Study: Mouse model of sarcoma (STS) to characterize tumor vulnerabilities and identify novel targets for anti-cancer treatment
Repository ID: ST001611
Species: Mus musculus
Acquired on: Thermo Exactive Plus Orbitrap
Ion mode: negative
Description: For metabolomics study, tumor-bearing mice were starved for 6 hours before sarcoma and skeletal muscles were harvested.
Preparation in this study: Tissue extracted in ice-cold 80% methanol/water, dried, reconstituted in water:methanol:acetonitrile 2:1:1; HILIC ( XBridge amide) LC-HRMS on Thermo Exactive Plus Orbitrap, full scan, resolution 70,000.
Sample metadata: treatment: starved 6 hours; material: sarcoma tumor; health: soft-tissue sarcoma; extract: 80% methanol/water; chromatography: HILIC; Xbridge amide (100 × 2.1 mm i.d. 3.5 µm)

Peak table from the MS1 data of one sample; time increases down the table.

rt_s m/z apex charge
215 138.020 2.0e4 -
215 256.077 1.7e4 -
215 358.112 1.7e4 -
215 203.037 1.4e4 -
215 127.076 1.4e4 -
215 874.565 1.4e4 -
215 187.061 1.2e4 -
215 325.185 1.2e4 -
215 287.071 1.0e4 -
217 88.040 2.8e5 1
217 182.032 2.3e5 1
217 199.038 2.0e5 1
217 85.030 1.9e5 -
217 157.123 1.5e5 -
217 146.082 1.4e5 -
217 83.014 8.5e4 -
217 144.030 6.1e4 -
217 240.000 5.8e4 -
217 273.042 5.4e4 -
217 190.036 5.1e4 -
217 788.518 4.4e4 -
217 147.030 4.4e4 -
217 158.082 4.3e4 -
217 320.063 3.6e4 -
217 144.067 3.2e4 -
217 197.022 3.1e4 -
217 164.021 2.7e4 -
217 171.041 2.6e4 -
217 226.012 2.4e4 -
217 231.099 2.4e4 -
217 171.066 2.2e4 -
217 142.051 2.1e4 -
217 257.078 1.9e4 -
217 176.056 1.9e4 -
217 132.868 1.8e4 -
217 165.019 1.6e4 -
217 246.110 1.6e4 -
217 747.568 1.6e4 -
217 292.130 1.5e4 -
217 82.030 1.4e4 -
217 327.085 1.4e4 -
217 736.495 1.4e4 -
217 272.046 1.2e4 -
217 215.104 1.2e4 -
217 241.031 1.1e4 -
217 153.999 6.5e3 -
218 116.035 3.1e5 1
218 137.036 3.0e5 1
218 217.083 2.1e5 1
218 309.113 2.0e5 1
218 93.046 1.9e5 1
218 145.014 1.4e5 -
218 143.108 1.4e5 1
218 74.025 1.3e5 -
218 328.045 1.2e5 1
218 187.072 1.1e5 1
218 165.005 1.1e5 -
218 231.135 9.6e4 -
218 147.066 9.1e4 -
218 290.020 8.6e4 -
218 305.045 8.4e4 -
218 98.025 8.2e4 -
218 161.046 8.1e4 -
218 257.028 7.7e4 -
218 322.115 7.6e4 1
218 251.104 6.6e4 -
218 221.093 6.4e4 -
218 163.061 6.2e4 -
218 173.057 6.0e4 -
218 102.020 5.9e4 -
218 185.022 5.6e4 -
218 139.026 5.6e4 -
218 203.067 5.6e4 -
218 193.072 5.0e4 -
218 287.052 4.9e4 -
218 113.024 4.7e4 -
218 173.082 4.5e4 -
218 124.007 4.4e4 -
218 88.004 4.2e4 -
218 223.076 3.9e4 -
218 247.014 3.7e4 -
218 204.088 3.6e4 -
218 152.986 3.6e4 -
218 144.506 3.2e4 -
218 336.130 3.0e4 -
218 357.089 2.9e4 -
218 309.039 2.7e4 -
218 278.115 2.6e4 -
218 133.052 2.5e4 -
218 151.985 2.4e4 -
218 135.990 2.4e4 -
218 221.067 2.4e4 -
218 215.165 2.3e4 -
218 152.019 2.1e4 -
218 235.082 2.0e4 -
218 283.068 2.0e4 -
218 127.004 2.0e4 -
218 149.987 2.0e4 -
218 302.053 1.7e4 -
218 185.057 1.7e4 -
